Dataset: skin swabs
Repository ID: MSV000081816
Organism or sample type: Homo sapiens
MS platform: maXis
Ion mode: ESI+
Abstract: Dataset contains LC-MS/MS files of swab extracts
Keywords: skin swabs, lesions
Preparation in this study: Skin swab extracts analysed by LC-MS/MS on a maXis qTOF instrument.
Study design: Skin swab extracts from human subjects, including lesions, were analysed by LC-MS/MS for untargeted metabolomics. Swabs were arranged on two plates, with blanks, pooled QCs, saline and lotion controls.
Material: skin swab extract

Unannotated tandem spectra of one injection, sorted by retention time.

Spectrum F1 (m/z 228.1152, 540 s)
96.937 91
160.079 84
201.976 55
211.108 100

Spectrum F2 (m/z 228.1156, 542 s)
169.192 2
182.964 10
200.971 6
201.259 11
210.172 13
211.089 14
228.119 100

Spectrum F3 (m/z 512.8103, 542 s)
190.899 17
197.127 15
227.098 17
228.120 100
229.130 20
263.804 14
272.149 25
274.807 13
280.858 9
290.816 14
308.223 13
308.795 11
326.948 14
330.169 11
335.098 17
383.909 14
427.241 15
430.986 10
469.323 11
471.400 19
471.808 18
489.803 18

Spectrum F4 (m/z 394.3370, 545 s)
99.043 16
189.968 18
191.031 12
225.088 17
226.951 17
228.121 100
322.253 11
394.341 39

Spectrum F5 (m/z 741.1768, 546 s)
149.044 21
207.029 16
228.119 18
239.101 21
281.053 75
282.054 21
283.026 18
283.049 15
285.018 16
299.064 56
324.983 17
326.973 15
341.018 19
355.077 17
359.025 21
360.029 21
415.036 23
417.039 15
429.092 62
503.107 100
504.102 59
505.104 22

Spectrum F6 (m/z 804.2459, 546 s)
125.080 57
157.160 49
173.154 100
174.171 44
175.138 66
214.145 48
229.119 44
231.196 49
260.936 69
281.048 50
289.995 44
359.759 72
368.743 56
388.275 53
488.899 49
503.088 56
586.920 52
589.112 67
632.960 55
741.807 45
766.962 46
801.521 54

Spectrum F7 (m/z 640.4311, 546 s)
146.935 25
157.123 48
173.151 88
228.118 34
231.187 34
232.198 26
251.191 31
272.195 38
272.697 41
283.246 20
283.270 38
311.292 100
313.200 30
421.213 21
447.274 23
470.344 22
472.495 21
485.676 20
602.488 19
637.979 20
638.466 47
638.612 52

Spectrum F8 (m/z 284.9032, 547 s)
114.090 25
202.865 34
207.985 20
217.886 34
220.132 34
228.121 100
228.231 19
228.892 29
235.889 5
238.879 29
240.874 15
247.250 21
263.893 35
279.903 22
280.906 23
283.262 33

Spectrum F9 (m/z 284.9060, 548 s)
85.061 4
109.097 25
115.964 18
202.866 20
210.872 28
215.892 21
226.112 17
228.123 100
230.884 14
239.877 19
243.885 33
256.886 16
256.914 7
260.876 24
261.889 42
266.215 7
277.911 29
279.901 17
283.153 31

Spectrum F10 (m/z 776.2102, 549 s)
209.016 40
225.032 45
225.077 43
228.123 85
277.975 40
281.047 56
297.080 47
299.064 55
324.989 47
355.070 83
359.011 40
361.944 36
371.065 37
371.097 100
373.079 38
429.037 39
429.088 37
445.124 74
503.110 59
519.137 39
694.003 41
737.476 36

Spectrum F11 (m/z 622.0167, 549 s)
140.959 15
188.077 16
206.953 17
223.935 17
228.121 34
229.126 17
231.120 11
270.919 11
273.773 11
298.072 11
331.944 13
413.965 11
433.882 13
447.719 12
455.086 14
471.270 24
560.514 11
583.118 12
583.750 12
618.107 13
619.551 13
622.025 100

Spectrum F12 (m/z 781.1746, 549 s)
140.066 56
223.111 54
267.005 52
267.995 56
281.127 55
324.133 67
355.068 50
357.071 89
371.093 58
372.101 100
373.091 53
446.163 66
447.120 62
455.016 54
464.683 60
465.892 56
485.823 51
540.708 50
599.540 59
640.484 56
737.533 60
779.186 59

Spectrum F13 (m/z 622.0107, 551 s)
162.940 40
175.132 39
227.966 100
228.122 83
229.935 57
262.029 46
269.189 45
276.812 52
280.062 43
290.825 51
295.126 59
341.310 45
355.044 40
407.314 52
408.908 43
411.771 43
413.983 39
417.194 37
428.952 50
534.982 41
584.907 59
599.379 37

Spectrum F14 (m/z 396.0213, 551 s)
80.943 18
182.866 11
207.076 14
228.086 7
228.121 100
251.162 13
269.218 13
371.816 15
373.061 13
378.333 9
394.297 15
394.332 8

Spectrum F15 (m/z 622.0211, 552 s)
125.076 13
205.029 13
228.115 24
228.162 14
269.944 9
295.233 8
295.998 18
309.955 8
342.857 8
346.835 7
406.999 10
445.368 7
455.200 7
461.943 7
512.812 9
526.352 7
540.019 22
547.385 8
575.834 7
583.511 14
605.543 8
622.030 100

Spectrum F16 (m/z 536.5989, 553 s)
145.954 17
173.867 17
227.820 17
228.122 20
254.250 19
273.806 22
274.806 22
281.294 16
282.272 28
284.328 15
291.809 19
299.303 19
318.791 66
363.785 37
366.171 15
397.822 15
406.808 15
408.795 35
453.787 56
471.801 23
487.802 21
489.803 100

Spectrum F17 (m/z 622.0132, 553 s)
170.994 71
177.038 38
228.111 68
228.909 63
282.284 77
315.168 76
331.979 100
336.118 67
372.952 55
393.964 35
455.984 50
460.214 38
464.417 44
475.991 56
520.388 59
540.008 57
540.999 44
558.014 34
577.857 48
585.254 48
619.435 37
620.385 56

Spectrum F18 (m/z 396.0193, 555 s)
228.118 100
229.115 7
354.079 14
355.029 8
374.169 9

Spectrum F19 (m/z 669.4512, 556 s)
101.089 4
115.074 3
116.113 2
159.137 3
173.152 17
197.111 2
225.071 2
228.118 2
231.200 2
275.219 2
300.070 2
341.012 4
355.062 2
368.317 2
371.229 2
373.285 3
402.983 2
476.042 3
503.328 2
666.986 6
667.464 4
669.461 100

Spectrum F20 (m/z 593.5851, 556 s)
190.903 10
202.034 8
215.021 12
253.216 13
257.126 11
262.038 11
299.069 10
309.324 11
310.309 100
311.323 16
325.101 12
327.342 64
328.161 13
338.342 17
342.136 15
356.999 11
381.820 10
434.289 9
513.326 10
552.950 10
553.417 13
591.425 9

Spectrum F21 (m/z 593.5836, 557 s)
140.063 8
173.160 9
182.980 7
191.915 9
228.125 15
236.215 6
308.292 8
309.301 8
309.328 19
309.670 6
310.314 100
311.230 7
311.317 32
327.337 38
338.362 7
355.082 12
356.076 7
366.692 6
386.999 6
445.886 7
530.340 8
590.055 7

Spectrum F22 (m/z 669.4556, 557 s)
115.111 3
173.159 5
174.012 4
196.867 3
223.064 3
228.118 7
231.198 3
240.150 5
256.316 3
278.184 3
302.137 3
389.260 5
392.296 3
455.150 3
485.341 4
629.412 4
644.598 3
658.446 4
666.666 5
666.980 6
667.496 5
669.464 100

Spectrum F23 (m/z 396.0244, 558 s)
121.098 22
228.091 23
228.126 100
229.097 20
229.253 10
231.194 21
240.884 18
298.041 26
349.179 21
367.202 23
380.316 31
394.261 21

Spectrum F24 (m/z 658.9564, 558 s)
115.096 19
115.113 52
173.152 100
214.153 25
228.121 20
231.201 16
232.196 19
233.177 14
243.180 20
255.159 21
272.194 21
317.950 22
347.291 23
371.243 17
388.285 16
427.299 22
487.334 15
544.374 14
546.375 18
555.036 15
592.149 16
655.963 14

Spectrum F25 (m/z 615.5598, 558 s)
117.093 47
158.983 73
181.093 75
190.895 64
195.174 100
197.187 56
202.070 97
228.102 62
228.125 81
299.060 75
305.843 51
310.036 53
341.120 72
344.036 67
377.974 66
455.977 67
476.392 41
485.878 49
528.629 94
536.958 38
558.792 52
612.508 55

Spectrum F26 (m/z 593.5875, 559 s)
151.047 6
228.117 6
233.171 5
258.819 6
274.146 7
309.332 27
310.308 100
311.315 50
312.319 6
327.338 37
328.356 5
338.361 6
355.067 8
355.371 5
362.128 5
385.348 7
476.904 5
511.849 5
552.932 7
580.007 5
590.402 6
593.595 89

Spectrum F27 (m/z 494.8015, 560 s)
80.949 26
123.095 29
133.090 32
213.033 29
214.976 25
228.117 69
228.232 29
229.130 39
230.814 32
256.800 38
289.158 34
289.815 27
307.799 27
336.796 39
361.791 29
408.776 28
426.810 39
465.789 42
471.799 53
487.799 30
489.807 100
491.394 27

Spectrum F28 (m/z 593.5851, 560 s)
298.783 7
300.729 4
309.320 16
309.345 7
310.279 12
310.312 100
311.317 32
325.325 7
327.326 19
339.358 5
340.906 5
356.002 5
361.982 4
371.102 6
383.742 6
428.101 5
430.251 5
433.315 5
438.771 7
447.356 4
556.300 4
590.400 11

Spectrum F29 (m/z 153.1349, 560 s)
109.929 67
111.089 100
125.114 58

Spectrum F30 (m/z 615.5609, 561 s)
140.070 63
228.119 68
260.037 68
263.170 54
301.280 78
315.024 52
344.971 53
372.095 100
375.370 84
409.248 60
409.996 63
423.436 47
445.947 75
446.987 52
504.833 47
527.720 78
553.759 81
554.338 83
592.310 56
595.330 49
610.440 56
613.483 47
